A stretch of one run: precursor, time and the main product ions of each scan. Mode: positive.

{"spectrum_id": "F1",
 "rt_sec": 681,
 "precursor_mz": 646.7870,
 "mz": [115.0718, 117.0878, 157.1182, 175.1291, 215.1425, 233.1728, 291.2124, 337.1016, 380.2415, 389.2537, 409.2657, 438.2849, 447.2923, 496.3243, 505.3323, 506.3383, 563.3762, 621.4177, 622.4342, 643.6304, 644.4814, 644.5562],
 "intensity": [82, 257, 94, 228, 92, 152, 118, 999, 75, 145, 81, 65, 197, 74, 175, 91, 162, 198, 75, 95, 66, 66]}

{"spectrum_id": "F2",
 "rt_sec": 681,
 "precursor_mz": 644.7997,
 "mz": [117.0868, 157.1198, 175.1297, 186.1187, 233.1694, 234.1732, 244.1658, 291.2130, 313.1917, 389.2469, 409.2676, 447.2938, 448.2961, 467.3115, 503.3146, 505.3338, 506.3422, 563.3758, 564.3796, 621.4149, 622.4247, 642.6262],
 "intensity": [317, 230, 449, 227, 646, 126, 234, 293, 120, 429, 135, 431, 140, 196, 199, 458, 183, 309, 122, 262, 161, 999]}

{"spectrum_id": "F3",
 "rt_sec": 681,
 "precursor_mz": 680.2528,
 "mz": [283.2590, 337.1021, 338.1042, 365.1326, 366.1378],
 "intensity": [95, 339, 77, 999, 240]}

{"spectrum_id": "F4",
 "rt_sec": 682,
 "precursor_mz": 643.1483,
 "mz": [115.0725, 117.0868, 157.1140, 173.1128, 175.1298, 233.1715, 291.2125, 349.2594, 389.2505, 409.2656, 438.2859, 445.2702, 447.2911, 505.3353, 561.3591, 563.3706, 616.4564, 621.4194, 639.5447, 640.6086, 641.5438, 641.6009],
 "intensity": [227, 635, 316, 257, 803, 999, 375, 219, 371, 207, 388, 219, 649, 453, 369, 647, 192, 609, 202, 250, 320, 184]}

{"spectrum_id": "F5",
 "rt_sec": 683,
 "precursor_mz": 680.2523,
 "mz": [283.2606, 284.2640, 337.1031, 338.1077, 365.1342, 366.1363],
 "intensity": [96, 49, 402, 65, 999, 208]}

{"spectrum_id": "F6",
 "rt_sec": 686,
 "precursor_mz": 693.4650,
 "mz": [86.0903, 112.0501, 195.1387, 209.1311, 240.1839, 327.2252, 337.0955, 343.2213, 344.2194, 355.2643, 365.1402, 369.2438, 411.2390, 426.3184, 505.3414, 532.0173, 625.4755, 626.4800, 627.4788, 637.9358, 648.4472, 691.5588],
 "intensity": [55, 69, 72, 70, 59, 75, 63, 675, 279, 189, 55, 71, 104, 57, 64, 61, 999, 677, 325, 54, 68, 64]}

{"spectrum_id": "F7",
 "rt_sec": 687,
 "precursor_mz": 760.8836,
 "mz": [115.0701, 117.0877, 157.1182, 175.1308, 184.0699, 186.1191, 233.1723, 273.1816, 293.1974, 409.2614, 445.2298, 447.2925, 464.8247, 505.3212, 625.4800, 626.4845, 627.4769, 641.4390, 693.4778, 737.5065, 757.5181, 758.5631],
 "intensity": [305, 372, 463, 432, 818, 134, 435, 183, 149, 148, 605, 309, 193, 134, 999, 395, 179, 187, 193, 184, 171, 723]}

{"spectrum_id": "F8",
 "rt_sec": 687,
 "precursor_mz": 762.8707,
 "mz": [115.0740, 117.0857, 175.1292, 184.0681, 233.1735, 244.1618, 291.2122, 389.2555, 445.2305, 496.3275, 505.3353, 554.3618, 563.3702, 583.4216, 621.4178, 625.4814, 626.4832, 679.4600, 737.4987, 738.5203, 759.5600, 760.5785],
 "intensity": [285, 323, 901, 207, 441, 209, 239, 232, 231, 219, 243, 212, 206, 195, 386, 999, 561, 190, 217, 190, 262, 284]}

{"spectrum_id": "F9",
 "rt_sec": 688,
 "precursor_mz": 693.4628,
 "mz": [100.1044, 175.1311, 283.2610, 337.1082, 343.2200, 344.2185, 355.2647, 379.2039, 379.2529, 393.2271, 413.2590, 467.3338, 621.3940, 625.4792, 626.4267, 626.4829, 626.5693, 627.4332, 627.4930, 641.9354, 679.4582, 691.5162],
 "intensity": [86, 71, 77, 98, 366, 130, 84, 94, 140, 70, 139, 73, 70, 999, 75, 270, 87, 122, 134, 70, 103, 130]}

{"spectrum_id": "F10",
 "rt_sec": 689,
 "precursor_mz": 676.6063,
 "mz": [283.2606, 284.2641, 337.1026, 338.1073, 365.1342, 366.1354],
 "intensity": [497, 81, 490, 50, 999, 117]}

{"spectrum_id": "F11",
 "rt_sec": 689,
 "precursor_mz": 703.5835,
 "mz": [163.0695, 309.2756, 310.2797, 365.1356, 366.1339, 393.2977, 394.2955, 615.5251, 616.5385, 703.5836],
 "intensity": [42, 883, 254, 999, 82, 250, 50, 101, 77, 704]}

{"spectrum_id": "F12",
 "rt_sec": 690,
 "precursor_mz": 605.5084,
 "mz": [319.1840, 320.1896, 321.2369, 322.2427, 323.2516, 324.2574, 365.1353, 603.4934, 605.5096],
 "intensity": [119, 30, 476, 119, 462, 94, 69, 550, 999]}

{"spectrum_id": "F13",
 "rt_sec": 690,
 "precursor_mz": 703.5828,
 "mz": [163.0689, 309.2757, 310.2790, 333.2772, 365.1335, 366.1346, 393.2940, 394.2959, 615.5256, 616.5328, 703.5822],
 "intensity": [54, 999, 281, 48, 867, 82, 253, 85, 128, 142, 740]}

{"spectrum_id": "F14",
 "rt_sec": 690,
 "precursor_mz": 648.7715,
 "mz": [337.1020, 338.1058, 389.2491, 447.2905, 648.7745],
 "intensity": [999, 153, 43, 67, 78]}

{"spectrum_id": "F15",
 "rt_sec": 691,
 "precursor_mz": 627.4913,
 "mz": [317.1692, 327.2235, 345.2361, 346.2399, 627.4930],
 "intensity": [79, 185, 999, 130, 472]}

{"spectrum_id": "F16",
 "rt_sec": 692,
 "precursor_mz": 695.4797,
 "mz": [265.2516, 345.2344, 346.2420, 627.4229, 627.4902, 628.4940, 629.4968],
 "intensity": [80, 441, 70, 46, 999, 431, 100]}

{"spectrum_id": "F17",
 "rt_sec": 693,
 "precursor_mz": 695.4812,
 "mz": [149.0938, 247.2379, 265.2505, 266.2553, 327.2270, 345.2340, 346.2421, 413.2655, 415.2845, 627.4922, 628.4966, 629.4990, 693.5728],
 "intensity": [41, 46, 145, 52, 129, 623, 101, 45, 51, 999, 376, 109, 75]}

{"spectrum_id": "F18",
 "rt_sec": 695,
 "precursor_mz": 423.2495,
 "mz": [95.0828, 109.0995, 134.9795, 146.9783, 152.9919, 162.9800, 180.9875, 365.1264, 421.2476],
 "intensity": [87, 117, 123, 49, 362, 70, 999, 63, 53]}

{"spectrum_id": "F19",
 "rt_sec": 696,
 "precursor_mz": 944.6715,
 "mz": [136.1195, 157.1187, 175.1277, 193.1584, 270.7059, 282.1896, 309.2752, 359.2990, 365.1412, 447.3414, 513.4068, 514.3949, 518.3384, 557.4398, 605.5107, 606.5121, 627.4838, 628.5060, 629.5206, 941.6763, 941.7119, 944.6715],
 "intensity": [43, 46, 53, 72, 71, 45, 319, 47, 61, 47, 125, 62, 45, 55, 999, 173, 155, 110, 62, 44, 57, 372]}

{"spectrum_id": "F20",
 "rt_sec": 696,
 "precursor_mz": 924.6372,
 "mz": [188.1007, 249.1113, 309.2773, 310.2782, 365.1268, 513.3898, 524.9388, 557.4225, 587.4991, 605.5103, 606.5099, 607.5180, 615.5442, 921.6551, 921.7532, 922.0060, 922.1605, 922.2234, 922.6735, 922.7488, 923.0103, 924.6442],
 "intensity": [66, 79, 519, 133, 160, 110, 68, 109, 72, 254, 249, 170, 79, 203, 110, 999, 324, 68, 153, 97, 138, 252]}

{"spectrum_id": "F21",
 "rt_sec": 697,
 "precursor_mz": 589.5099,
 "mz": [283.2609, 284.2641, 303.1894, 305.2463, 587.4992, 589.5035],
 "intensity": [518, 77, 46, 45, 999, 119]}

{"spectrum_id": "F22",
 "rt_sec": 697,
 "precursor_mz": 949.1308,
 "mz": [87.0409, 175.1299, 309.2765, 365.1366, 367.2687, 447.2956, 513.3925, 514.3931, 604.4794, 605.5107, 606.5185, 607.5167, 608.5187, 649.1168, 944.7180, 945.7189, 946.1531, 946.5742, 946.6509, 947.1505, 947.2004, 949.1325],
 "intensity": [62, 97, 194, 103, 64, 66, 73, 65, 56, 999, 371, 72, 111, 59, 67, 119, 431, 64, 313, 136, 109, 300]}

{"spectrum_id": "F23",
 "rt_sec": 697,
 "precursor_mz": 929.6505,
 "mz": [175.1327, 283.2582, 337.1015, 365.1329, 366.1366, 393.2007, 513.3942, 587.4991, 588.5030, 589.5256, 617.5382, 627.4882, 926.6101, 926.7296, 927.1040, 927.6191, 927.7181, 928.1249],
 "intensity": [49, 55, 89, 999, 170, 48, 89, 650, 358, 79, 58, 41, 111, 49, 197, 119, 85, 70]}

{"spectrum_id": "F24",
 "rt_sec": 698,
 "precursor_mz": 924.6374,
 "mz": [227.1620, 283.2580, 309.2759, 310.2784, 361.7495, 364.2476, 365.1348, 445.2370, 513.3915, 558.4318, 587.5009, 605.5029, 606.5258, 607.5126, 919.7859, 921.6521, 922.0122, 922.1580, 922.6597, 922.7167, 923.0169, 924.6442],
 "intensity": [84, 66, 287, 69, 65, 61, 188, 64, 113, 95, 224, 74, 184, 67, 59, 273, 999, 258, 454, 89, 247, 447]}

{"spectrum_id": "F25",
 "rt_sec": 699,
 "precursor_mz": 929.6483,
 "mz": [283.2617, 309.2769, 337.0991, 345.2108, 365.1345, 366.1355, 367.1372, 445.2270, 513.3947, 587.5024, 588.5042, 589.5189, 615.5238, 627.4880, 628.4965, 925.6652, 926.6227, 926.6992, 927.1133, 927.6374, 927.7780, 928.1182],
 "intensity": [79, 50, 155, 48, 999, 184, 86, 104, 78, 955, 269, 86, 88, 48, 49, 77, 148, 67, 174, 166, 50, 69]}

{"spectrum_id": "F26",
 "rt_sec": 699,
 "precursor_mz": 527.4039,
 "mz": [108.0837, 109.0959, 124.1163, 125.0813, 163.1504, 184.8923, 209.1777, 219.2086, 237.2243, 245.1470, 246.1522, 250.2464, 255.2253, 273.1815, 289.2214, 299.1946, 326.7186, 327.2245, 328.2283, 398.3463, 525.2685, 527.4071],
 "intensity": [63, 57, 82, 91, 91, 71, 74, 77, 84, 675, 75, 147, 62, 133, 58, 378, 57, 999, 180, 74, 75, 272]}

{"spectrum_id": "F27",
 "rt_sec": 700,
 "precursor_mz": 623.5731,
 "mz": [111.0787, 147.1174, 195.0971, 211.0896, 213.1073, 235.1546, 247.2488, 262.1367, 295.2035, 299.2016, 311.2336, 327.2196, 345.2379, 409.2589, 505.4159, 511.2654, 553.4202, 619.5253, 620.5291, 621.4524, 621.5032, 621.5261],
 "intensity": [136, 70, 156, 136, 111, 80, 73, 64, 65, 80, 82, 285, 999, 70, 85, 108, 204, 67, 719, 74, 158, 181]}

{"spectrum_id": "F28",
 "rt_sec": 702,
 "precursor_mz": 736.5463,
 "mz": [109.0269, 119.0834, 133.0827, 147.1140, 151.0897, 155.0648, 180.9363, 184.0747, 223.1409, 243.1719, 283.2601, 297.2776, 394.2371, 415.2984, 455.3227, 551.3384, 661.5153, 668.1234, 733.5060, 733.5933, 734.6437, 736.5475],
 "intensity": [67, 70, 126, 70, 85, 82, 80, 85, 69, 79, 199, 105, 78, 114, 76, 69, 97, 78, 100, 135, 67, 999]}

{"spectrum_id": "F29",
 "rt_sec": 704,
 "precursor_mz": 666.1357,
 "mz": [115.0706, 117.0881, 157.1210, 175.1325, 186.1198, 233.1731, 267.1751, 291.2140, 365.1356, 389.2544, 409.2651, 437.2845, 447.2930, 448.2960, 503.3183, 505.3346, 506.3329, 563.3706, 621.4125, 627.4927, 663.5508, 664.5562],
 "intensity": [83, 189, 107, 119, 63, 97, 74, 53, 106, 86, 53, 72, 105, 63, 52, 105, 64, 71, 162, 126, 999, 480]}

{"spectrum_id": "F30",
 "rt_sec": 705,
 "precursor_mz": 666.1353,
 "mz": [117.0898, 175.1295, 186.1216, 215.1612, 233.1734, 244.1612, 255.1522, 267.1752, 337.1003, 365.1364, 389.2509, 445.2732, 447.2910, 448.2906, 505.3354, 563.3731, 619.3936, 621.4189, 622.4178, 627.4877, 663.5508, 664.5537],
 "intensity": [87, 216, 60, 76, 86, 70, 57, 53, 63, 120, 126, 83, 150, 54, 152, 172, 65, 125, 93, 136, 999, 689]}

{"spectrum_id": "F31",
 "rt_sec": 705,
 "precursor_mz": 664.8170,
 "mz": [117.0878, 157.1152, 175.1303, 186.1210, 217.1805, 233.1704, 244.1622, 291.2114, 325.1916, 331.2066, 351.2196, 365.1334, 389.2450, 409.7608, 429.2801, 445.2710, 447.2885, 448.2960, 505.3322, 563.3758, 621.4120, 627.4922],
 "intensity": [878, 288, 604, 590, 288, 968, 555, 317, 321, 280, 544, 615, 397, 356, 394, 579, 999, 440, 871, 896, 430, 586]}

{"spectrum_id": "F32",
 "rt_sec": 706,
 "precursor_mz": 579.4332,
 "mz": [111.1137, 121.0981, 135.1147, 139.1086, 143.1034, 157.1155, 163.1451, 165.1620, 167.1430, 181.1543, 185.1485, 247.2366, 265.2517, 266.2491, 283.2566, 299.1934, 300.1951, 325.2098, 337.0946, 365.1392, 529.5000, 579.4328],
 "intensity": [108, 110, 80, 141, 117, 124, 136, 110, 74, 109, 149, 492, 999, 73, 129, 529, 105, 600, 91, 93, 167, 458]}

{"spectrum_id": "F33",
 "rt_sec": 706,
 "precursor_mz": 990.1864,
 "mz": [99.0760, 117.0856, 157.1172, 175.1299, 215.1421, 233.1728, 244.1601, 302.2067, 314.1892, 389.2502, 447.3077, 476.3255, 561.3573, 563.3926, 737.5037, 795.5365, 986.1713, 986.7098, 987.1942, 987.7050, 988.2151, 990.1909],
 "intensity": [123, 335, 167, 281, 274, 249, 165, 304, 130, 155, 192, 122, 207, 155, 308, 247, 136, 213, 511, 999, 483, 910]}

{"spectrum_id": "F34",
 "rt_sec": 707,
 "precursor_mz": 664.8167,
 "mz": [115.0706, 117.0885, 157.1180, 175.1281, 176.1351, 204.1450, 233.1721, 234.1774, 291.2147, 313.1938, 331.2141, 365.1363, 389.2523, 447.2898, 496.3321, 505.3286, 506.3417, 563.3771, 619.4034, 621.4191, 622.4182, 627.4848],
 "intensity": [207, 612, 434, 749, 218, 225, 575, 212, 205, 301, 235, 594, 327, 999, 231, 413, 251, 677, 308, 459, 281, 204]}

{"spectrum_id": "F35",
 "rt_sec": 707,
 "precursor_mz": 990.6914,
 "mz": [99.0736, 157.1239, 159.1338, 186.1239, 233.1752, 273.1800, 273.6965, 331.2189, 389.2455, 505.3385, 506.3412, 621.4428, 679.4500, 680.4826, 737.4905, 987.2220, 987.5698, 987.7080, 988.2111, 988.7076, 989.1801, 990.6863],
 "intensity": [274, 316, 198, 195, 421, 217, 200, 235, 208, 319, 203, 208, 345, 235, 195, 724, 186, 999, 810, 731, 241, 426]}

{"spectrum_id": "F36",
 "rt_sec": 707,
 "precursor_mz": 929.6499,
 "mz": [153.0850, 265.2520, 283.2601, 309.2738, 337.1052, 365.1359, 366.1371, 405.2124, 489.3616, 513.3942, 587.4998, 588.5056, 648.0970, 668.4985, 793.9876, 925.7048, 926.6124, 926.7794, 927.1142, 927.6155, 927.7183, 928.1278],
 "intensity": [74, 99, 103, 114, 101, 999, 109, 79, 71, 115, 966, 436, 79, 72, 77, 122, 641, 98, 426, 566, 143, 287]}

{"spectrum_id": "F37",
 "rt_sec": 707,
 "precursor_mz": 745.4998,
 "mz": [133.1252, 309.2775, 310.2767, 319.1923, 321.2382, 325.2062, 337.0998, 338.1058, 351.2024, 410.2437, 420.2531, 447.2917, 563.3782, 676.5852, 699.4901, 700.4907, 701.5032, 702.5106, 703.5507, 741.5638, 743.5347, 743.5679],
 "intensity": [64, 401, 87, 73, 61, 89, 92, 89, 94, 61, 69, 81, 72, 59, 999, 430, 484, 232, 57, 84, 112, 84]}

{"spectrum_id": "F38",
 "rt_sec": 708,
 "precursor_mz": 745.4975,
 "mz": [105.0664, 115.0687, 117.0847, 159.0991, 216.1801, 249.1232, 279.2337, 309.2702, 325.2127, 401.2257, 460.2640, 564.3939, 621.3660, 675.5027, 699.4922, 699.7307, 700.4972, 701.5028, 702.5316, 741.5584, 743.5334, 743.5908],
 "intensity": [57, 70, 100, 66, 58, 80, 64, 173, 117, 60, 68, 69, 56, 87, 999, 60, 449, 439, 104, 66, 103, 108]}

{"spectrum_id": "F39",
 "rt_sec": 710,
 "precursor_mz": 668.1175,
 "mz": [117.0838, 175.1313, 186.1221, 197.1121, 233.1696, 313.1986, 325.1913, 380.2415, 389.2477, 429.2823, 438.2931, 447.2920, 448.2923, 467.3096, 496.3267, 505.3307, 563.3726, 621.4181, 622.4084, 664.5665, 665.5709, 668.1232],
 "intensity": [204, 294, 217, 179, 481, 210, 240, 201, 408, 224, 180, 405, 343, 183, 177, 288, 401, 293, 207, 286, 257, 999]}

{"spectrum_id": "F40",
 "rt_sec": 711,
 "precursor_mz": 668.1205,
 "mz": [99.0755, 117.0845, 175.1318, 186.1198, 233.1687, 244.1626, 313.1910, 365.1341, 380.2372, 389.2529, 409.2632, 438.2803, 447.2946, 458.3046, 467.8046, 496.3289, 505.3353, 506.3345, 563.3795, 621.4201, 664.5605, 668.1273],
 "intensity": [218, 483, 374, 428, 330, 350, 353, 378, 236, 508, 213, 261, 517, 210, 254, 376, 642, 320, 589, 734, 421, 999]}

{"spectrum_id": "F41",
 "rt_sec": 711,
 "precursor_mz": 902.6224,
 "mz": [183.1377, 205.1180, 239.1582, 309.2793, 334.1664, 337.0999, 338.1104, 366.1364, 513.4039, 558.4388, 566.4066, 587.4016, 587.4971, 588.4996, 589.5085, 590.5042, 627.9125, 899.6703, 899.7427, 900.1477, 900.6227, 900.7563],
 "intensity": [72, 62, 64, 182, 62, 582, 104, 79, 91, 62, 68, 73, 999, 433, 139, 62, 87, 116, 101, 106, 215, 92]}

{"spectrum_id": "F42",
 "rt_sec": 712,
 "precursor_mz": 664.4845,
 "mz": [108.0812, 115.0712, 117.0876, 157.1192, 175.1303, 186.1200, 215.1465, 233.1728, 291.2117, 331.2079, 351.2218, 365.1339, 389.2506, 409.2625, 429.2889, 438.2847, 447.2909, 496.3283, 505.3363, 506.3434, 563.3749, 621.4207],
 "intensity": [299, 506, 733, 848, 896, 431, 247, 846, 524, 316, 234, 253, 588, 303, 355, 325, 664, 309, 999, 351, 762, 590]}

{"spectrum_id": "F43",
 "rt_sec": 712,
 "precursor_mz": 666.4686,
 "mz": [117.0879, 157.1179, 175.1289, 186.1202, 197.1168, 233.1708, 244.1615, 291.2140, 313.1881, 331.2141, 351.2226, 365.1399, 389.2510, 447.2933, 448.2979, 505.3333, 506.3349, 563.3765, 564.3738, 621.4168, 663.5541, 664.5571],
 "intensity": [111, 101, 232, 134, 81, 289, 109, 104, 103, 112, 115, 135, 190, 374, 83, 240, 90, 180, 84, 201, 999, 469]}

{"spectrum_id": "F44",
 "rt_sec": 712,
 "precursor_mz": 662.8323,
 "mz": [115.0706, 117.0878, 157.1194, 175.1320, 215.1588, 233.1709, 244.1636, 291.2142, 309.2766, 310.2798, 311.2830, 313.1961, 349.2616, 371.2336, 380.2487, 389.2468, 447.2885, 448.2882, 505.3326, 563.3727, 621.4216, 622.4255],
 "intensity": [261, 766, 231, 769, 210, 990, 256, 267, 464, 525, 248, 262, 250, 229, 236, 529, 999, 308, 481, 533, 598, 258]}

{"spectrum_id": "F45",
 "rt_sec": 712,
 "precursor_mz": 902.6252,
 "mz": [243.1228, 309.2751, 310.2838, 337.1017, 338.1065, 365.1366, 408.3697, 425.3690, 557.4592, 587.5008, 587.7726, 588.5072, 589.5096, 590.3326, 667.1280, 763.6179, 899.6451, 899.7633, 900.6579, 900.6926, 900.7498, 902.6377],
 "intensity": [50, 394, 116, 482, 135, 54, 56, 60, 66, 999, 48, 304, 96, 49, 48, 61, 147, 66, 76, 75, 64, 173]}

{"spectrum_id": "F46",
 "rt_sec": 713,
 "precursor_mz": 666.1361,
 "mz": [115.0714, 117.0869, 157.1173, 175.1301, 186.1206, 215.1428, 233.1734, 291.2127, 371.2398, 389.2509, 409.2620, 438.2873, 447.2946, 467.3055, 496.3254, 505.3323, 563.3745, 564.3815, 621.4172, 622.4218, 663.5520, 664.5541],
 "intensity": [129, 344, 199, 396, 227, 98, 354, 140, 109, 324, 129, 122, 378, 109, 120, 381, 195, 94, 301, 156, 999, 570]}

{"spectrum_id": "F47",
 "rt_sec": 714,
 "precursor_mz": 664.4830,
 "mz": [115.0708, 117.0873, 157.1195, 175.1299, 176.1310, 186.1212, 233.1718, 291.2145, 331.2245, 371.2411, 389.2525, 409.2658, 438.2895, 438.7885, 447.2932, 448.2904, 467.3073, 467.8066, 505.3347, 525.3522, 563.3743, 621.4211],
 "intensity": [192, 743, 300, 999, 234, 375, 936, 262, 205, 175, 493, 350, 204, 263, 975, 197, 207, 186, 506, 183, 559, 727]}

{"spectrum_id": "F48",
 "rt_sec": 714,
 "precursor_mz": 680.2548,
 "mz": [337.1029, 338.1073, 365.1341, 366.1367, 367.1385],
 "intensity": [393, 76, 999, 220, 40]}

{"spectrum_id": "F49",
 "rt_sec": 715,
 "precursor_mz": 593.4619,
 "mz": [111.0697, 151.0943, 163.0944, 181.0643, 191.1664, 255.2100, 263.2262, 273.1722, 283.0125, 283.2284, 284.2396, 285.2442, 288.1303, 295.1920, 295.2260, 323.2239, 327.1984, 547.1573, 590.4388, 591.3604, 591.4484, 593.4618],
 "intensity": [14, 12, 9, 10, 10, 11, 9, 9, 10, 9, 20, 29, 9, 17, 19, 21, 12, 9, 15, 11, 116, 999]}

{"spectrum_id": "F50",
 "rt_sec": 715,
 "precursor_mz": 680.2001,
 "mz": [337.0754, 338.0797, 365.1044, 366.1073],
 "intensity": [399, 107, 999, 245]}

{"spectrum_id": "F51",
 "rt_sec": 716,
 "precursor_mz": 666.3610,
 "mz": [117.0679, 157.0914, 175.1031, 186.0909, 215.1067, 233.1354, 244.1227, 302.1530, 351.1636, 389.1856, 409.1998, 438.7158, 447.2192, 467.2315, 505.2519, 506.2544, 525.7677, 563.2839, 621.3146, 622.3205, 663.4462, 664.4503],
 "intensity": [407, 213, 355, 297, 135, 475, 135, 149, 142, 361, 217, 238, 533, 206, 387, 158, 148, 365, 413, 129, 999, 667]}

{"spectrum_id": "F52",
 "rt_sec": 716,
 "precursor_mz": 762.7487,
 "mz": [115.0542, 117.0675, 157.0910, 175.1014, 186.0904, 215.1274, 233.1347, 244.1222, 273.1409, 302.1583, 389.1942, 445.1654, 447.2169, 467.2331, 496.2501, 505.2535, 525.2702, 563.2852, 621.3157, 679.3529, 737.3874, 762.7450],
 "intensity": [415, 873, 785, 999, 439, 297, 804, 305, 300, 280, 396, 281, 502, 321, 264, 435, 257, 387, 481, 553, 543, 295]}

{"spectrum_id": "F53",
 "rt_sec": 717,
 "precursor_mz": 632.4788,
 "mz": [283.2154, 284.2199, 319.1342, 320.1393],
 "intensity": [999, 117, 125, 41]}

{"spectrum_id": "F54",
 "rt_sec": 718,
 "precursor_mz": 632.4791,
 "mz": [283.2147, 284.2202, 319.1330, 320.1394],
 "intensity": [999, 252, 230, 49]}

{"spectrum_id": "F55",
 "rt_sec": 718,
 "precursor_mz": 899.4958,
 "mz": [117.0694, 157.0918, 159.1132, 230.0995, 233.1339, 292.1682, 293.0919, 309.2267, 311.2308, 337.0511, 338.0540, 365.0708, 427.7491, 513.3104, 514.3075, 557.3248, 583.3718, 584.3807, 587.4047, 588.4073, 895.4990, 897.5460],
 "intensity": [96, 129, 96, 99, 164, 98, 96, 497, 105, 775, 173, 134, 117, 293, 284, 164, 239, 132, 999, 639, 177, 186]}

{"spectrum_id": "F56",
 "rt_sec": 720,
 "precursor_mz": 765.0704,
 "mz": [117.0721, 157.0939, 175.1003, 206.1010, 215.1161, 233.1345, 244.1240, 331.1694, 389.1853, 438.2163, 447.2169, 467.2341, 496.7534, 505.2590, 554.2741, 563.2825, 583.2935, 621.3171, 679.3569, 737.3834, 763.4974, 765.0695],
 "intensity": [714, 989, 999, 415, 362, 663, 586, 381, 377, 451, 722, 648, 521, 398, 496, 648, 501, 402, 575, 730, 380, 534]}

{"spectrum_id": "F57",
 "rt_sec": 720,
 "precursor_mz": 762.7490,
 "mz": [115.0536, 117.0680, 157.0934, 175.1008, 186.0902, 233.1352, 251.1430, 273.1385, 291.1660, 331.1604, 389.1895, 438.2155, 447.2196, 467.2313, 467.7355, 496.2492, 505.2491, 525.2665, 563.2842, 564.2912, 679.3481, 737.3852],
 "intensity": [477, 687, 408, 999, 623, 659, 233, 384, 319, 297, 382, 319, 464, 472, 233, 322, 527, 371, 427, 331, 390, 382]}

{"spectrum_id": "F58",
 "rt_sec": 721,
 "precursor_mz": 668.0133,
 "mz": [117.0686, 157.0920, 175.0998, 186.0917, 215.1053, 233.1342, 273.1404, 313.1444, 365.0732, 380.1854, 380.6843, 389.1874, 409.1971, 438.2147, 447.2205, 496.2408, 505.2540, 563.2869, 621.3198, 664.4432, 665.4643, 668.0154],
 "intensity": [491, 202, 428, 320, 224, 292, 239, 201, 238, 241, 191, 508, 296, 420, 396, 206, 297, 274, 242, 464, 214, 999]}

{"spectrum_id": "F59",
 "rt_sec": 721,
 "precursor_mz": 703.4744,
 "mz": [309.2273, 310.2341, 365.0757, 393.2301, 419.1853, 420.1856, 421.1908, 615.4260, 701.3949, 701.4305, 703.4724],
 "intensity": [254, 66, 999, 118, 278, 108, 44, 76, 74, 59, 289]}

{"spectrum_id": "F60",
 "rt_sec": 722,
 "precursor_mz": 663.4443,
 "mz": [87.0250, 117.0673, 175.1010, 233.1365, 310.2299, 331.1532, 371.1788, 380.1922, 389.1872, 409.1982, 429.2164, 438.2149, 438.7200, 447.2161, 448.2242, 467.2258, 505.2522, 506.2562, 525.2622, 563.2842, 621.3209, 663.4433],
 "intensity": [64, 207, 123, 149, 87, 74, 66, 77, 199, 113, 64, 95, 70, 272, 131, 100, 268, 78, 64, 204, 216, 999]}

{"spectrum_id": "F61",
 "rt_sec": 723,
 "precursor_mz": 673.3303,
 "mz": [149.0320, 177.1313, 215.1422, 283.2154, 284.2215, 323.1376, 325.1562, 327.1705, 336.9626, 337.0422, 346.1886, 357.2155, 358.2200, 365.0740, 368.3052, 387.1860, 582.7714, 605.3507, 606.3517, 670.5090, 671.4755, 671.5089],
 "intensity": [101, 105, 106, 422, 132, 203, 356, 187, 105, 161, 139, 351, 175, 180, 109, 193, 103, 999, 340, 279, 109, 150]}

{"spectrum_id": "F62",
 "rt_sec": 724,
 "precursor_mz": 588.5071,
 "mz": [283.2383, 284.2423],
 "intensity": [999, 179]}

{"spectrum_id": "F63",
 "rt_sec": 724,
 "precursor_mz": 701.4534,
 "mz": [145.0488, 151.0638, 226.9312, 252.8467, 267.1136, 284.2377, 309.2522, 311.2708, 359.1616, 361.2051, 375.7269, 393.2650, 419.2206, 420.2202, 447.2329, 615.4924, 631.4181, 632.4154, 633.4226, 633.5202, 699.4851, 701.4550],
 "intensity": [102, 112, 123, 90, 121, 105, 999, 108, 132, 112, 94, 414, 354, 361, 97, 114, 528, 363, 178, 105, 192, 139]}

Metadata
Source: Homo sapiens
Acquired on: maXis
Study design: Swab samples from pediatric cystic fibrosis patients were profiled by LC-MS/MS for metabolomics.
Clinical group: pediatric cystic fibrosis
Method: maXis LC-MS/MS
Dataset: Pediatric CF samples
